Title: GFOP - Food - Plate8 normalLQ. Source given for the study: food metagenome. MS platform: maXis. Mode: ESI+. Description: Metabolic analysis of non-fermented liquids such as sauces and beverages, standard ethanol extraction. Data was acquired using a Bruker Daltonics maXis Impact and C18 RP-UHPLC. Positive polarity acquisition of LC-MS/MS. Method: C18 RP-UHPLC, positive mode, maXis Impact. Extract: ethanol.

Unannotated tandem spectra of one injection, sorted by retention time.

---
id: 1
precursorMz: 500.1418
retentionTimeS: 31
MZ: [169.9868, 207.0307, 225.9761, 234.0172, 264.0282, 265.0307, 266.0266, 282.0389, 283.0417, 284.0370]
relInt: [6, 7, 5, 10, 37, 4, 16, 100, 12, 44]

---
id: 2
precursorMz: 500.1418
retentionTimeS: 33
MZ: [169.9869, 207.0304, 225.9755, 234.0168, 264.0282, 266.0272, 282.0386, 283.0417, 284.0374, 297.0136]
relInt: [6, 6, 4, 10, 37, 16, 100, 11, 42, 4]

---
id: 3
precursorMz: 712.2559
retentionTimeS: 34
MZ: [274.0364, 292.0471, 345.0743, 362.0761, 363.0831, 457.1256, 475.1357, 492.1391, 493.1452, 494.1472]
relInt: [13, 12, 12, 15, 13, 13, 23, 100, 77, 17]

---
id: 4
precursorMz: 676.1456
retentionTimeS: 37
MZ: [202.1066, 274.0370, 292.0473, 345.0738, 363.0850, 457.1263, 475.1349, 476.1393, 493.1466, 494.1512]
relInt: [28, 45, 43, 29, 23, 35, 46, 13, 100, 25]

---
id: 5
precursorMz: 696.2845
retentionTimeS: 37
MZ: [220.1185, 258.0645, 276.0750, 294.0856, 347.1114, 388.1262, 459.1638, 477.1743, 478.1772, 479.1779]
relInt: [2, 4, 21, 7, 5, 2, 10, 100, 22, 4]

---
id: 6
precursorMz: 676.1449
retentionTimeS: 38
MZ: [202.1078, 274.0357, 292.0467, 345.0734, 363.0839, 457.1251, 475.1367, 476.1384, 493.1466, 494.1492]
relInt: [28, 44, 39, 27, 20, 32, 49, 14, 100, 24]

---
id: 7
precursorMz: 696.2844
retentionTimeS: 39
MZ: [220.1167, 258.0643, 276.0747, 277.0771, 294.0858, 347.1109, 459.1633, 477.1745, 478.1770, 479.1775]
relInt: [3, 3, 19, 2, 7, 4, 9, 100, 22, 4]

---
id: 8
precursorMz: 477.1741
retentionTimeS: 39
MZ: [220.1185, 226.0155, 234.0424, 244.0256, 258.0664, 274.0357, 276.0748, 292.0455, 294.0837, 477.1749]
relInt: [10, 11, 11, 10, 25, 14, 100, 21, 31, 31]

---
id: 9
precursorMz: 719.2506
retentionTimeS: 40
MZ: [282.0385, 283.0404, 284.0366, 297.0129, 299.0412, 483.1309, 500.1403, 501.1430, 502.1405, 503.1409]
relInt: [100, 10, 40, 9, 8, 8, 53, 28, 29, 9]

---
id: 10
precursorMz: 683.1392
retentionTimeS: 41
MZ: [264.0268, 282.0385, 283.0402, 284.0363, 297.0133, 461.1966, 463.1863, 500.1405, 501.1428, 502.1402]
relInt: [10, 100, 10, 42, 10, 7, 7, 31, 14, 15]

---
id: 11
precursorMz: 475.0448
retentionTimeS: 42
MZ: [226.0147, 234.0417, 244.0264, 258.0657, 262.0349, 274.0379, 276.0753, 292.0462, 293.0482, 294.0839]
relInt: [33, 42, 46, 14, 13, 40, 57, 100, 13, 18]

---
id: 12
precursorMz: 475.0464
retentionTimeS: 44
MZ: [196.0505, 226.0160, 234.0418, 242.1006, 244.0248, 274.0347, 276.0733, 282.0074, 292.0484, 293.0493]
relInt: [19, 30, 52, 16, 45, 35, 31, 23, 100, 17]

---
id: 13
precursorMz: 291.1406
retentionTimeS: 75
MZ: [134.9732, 136.0769, 140.0441, 158.0956, 181.0479, 184.0953, 259.1143, 260.1162, 289.1251, 291.1417]
relInt: [4, 3, 10, 3, 7, 4, 100, 8, 39, 32]

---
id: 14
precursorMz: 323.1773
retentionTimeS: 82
MZ: [86.0592, 104.1068, 178.0500, 213.1198, 280.1750, 303.1397, 304.1438, 305.1413, 321.1508]
relInt: [2, 3, 3, 3, 7, 100, 11, 3, 32]

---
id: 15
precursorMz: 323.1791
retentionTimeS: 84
MZ: [86.0584, 104.1092, 116.0731, 178.0506, 280.1749, 303.1396, 304.1438, 321.1502]
relInt: [2, 4, 2, 4, 9, 100, 15, 34]

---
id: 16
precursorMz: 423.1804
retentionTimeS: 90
MZ: [175.0971, 215.0852, 239.1501, 243.1157, 261.1289, 262.1320, 363.1642, 405.1745, 421.1684, 423.1822]
relInt: [4, 4, 7, 4, 71, 5, 5, 4, 6, 100]

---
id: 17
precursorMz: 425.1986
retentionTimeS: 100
MZ: [133.0849, 177.0558, 215.0895, 239.1448, 243.1165, 261.1307, 303.1375, 363.1595, 423.1824, 425.1972]
relInt: [4, 11, 7, 4, 4, 22, 5, 8, 71, 100]

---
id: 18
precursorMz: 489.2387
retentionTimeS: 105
MZ: [87.0427, 256.1138, 257.1173]
relInt: [5, 100, 21]

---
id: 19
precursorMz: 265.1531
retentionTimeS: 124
MZ: [117.0326, 122.0735, 145.0271, 146.0324, 146.0598, 149.0593, 175.0852, 177.0532, 178.0583]
relInt: [20, 10, 85, 5, 6, 20, 6, 100, 8]

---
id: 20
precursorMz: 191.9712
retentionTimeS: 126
MZ: [83.0606, 109.0377, 110.0702, 121.9648, 123.0417, 138.0650]
relInt: [3, 3, 16, 5, 12, 100]

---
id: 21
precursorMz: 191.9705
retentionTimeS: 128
MZ: [83.0599, 110.0713, 121.9642, 123.0415, 123.9624, 138.0654, 147.0904]
relInt: [4, 22, 5, 9, 3, 100, 2]

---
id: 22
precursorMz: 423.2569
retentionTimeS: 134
MZ: [98.0596, 126.0540, 183.1480, 195.0872, 195.1116, 211.1443, 213.1210, 214.1224, 310.1727, 311.1815]
relInt: [9, 17, 24, 10, 13, 12, 100, 12, 43, 8]

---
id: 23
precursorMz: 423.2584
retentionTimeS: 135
MZ: [70.0669, 86.0964, 116.0696, 126.0543, 183.1480, 211.1388, 213.1220, 214.1247, 310.1744, 311.1775]
relInt: [8, 10, 14, 20, 36, 22, 100, 22, 64, 8]

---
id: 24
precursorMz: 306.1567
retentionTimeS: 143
MZ: [195.0892, 196.0923, 197.0973, 207.0869, 286.1227, 304.1167, 306.1589]
relInt: [78, 100, 15, 21, 53, 16, 55]

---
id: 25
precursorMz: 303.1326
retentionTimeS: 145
MZ: [195.0903, 196.0945, 207.0913, 208.0979, 224.0907, 225.1029, 267.1091, 285.1209, 286.1270, 303.1337]
relInt: [100, 16, 14, 5, 5, 6, 5, 37, 6, 8]

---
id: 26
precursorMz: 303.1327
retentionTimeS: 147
MZ: [195.0903, 196.0919, 206.0838, 207.0923, 209.1039, 221.1103, 225.0998, 237.0971, 285.1213, 303.1371]
relInt: [100, 12, 6, 13, 5, 5, 5, 4, 28, 19]

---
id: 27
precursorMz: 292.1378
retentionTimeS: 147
MZ: [95.0468, 98.0238, 116.0329, 124.0757, 142.0845, 176.0562, 184.0944, 202.1066, 203.1098, 290.1276]
relInt: [6, 26, 10, 27, 55, 7, 28, 100, 14, 7]

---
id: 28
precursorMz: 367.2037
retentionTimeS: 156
MZ: [86.0562, 104.1074, 177.0518, 324.2000, 325.1992, 347.1662, 348.1638, 349.1674, 365.0975, 365.1779]
relInt: [6, 5, 8, 23, 7, 100, 15, 11, 3, 57]

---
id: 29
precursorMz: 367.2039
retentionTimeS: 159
MZ: [86.0598, 104.1050, 112.0763, 177.0523, 324.1994, 325.2041, 347.1650, 348.1685, 349.1664, 365.1753]
relInt: [4, 5, 3, 3, 36, 4, 100, 20, 6, 60]

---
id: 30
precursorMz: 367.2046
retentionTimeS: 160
MZ: [86.0590, 87.0443, 104.1060, 136.0753, 324.2001, 325.2034, 347.1647, 348.1691, 349.1697, 365.1753]
relInt: [3, 2, 4, 3, 31, 3, 100, 15, 5, 55]
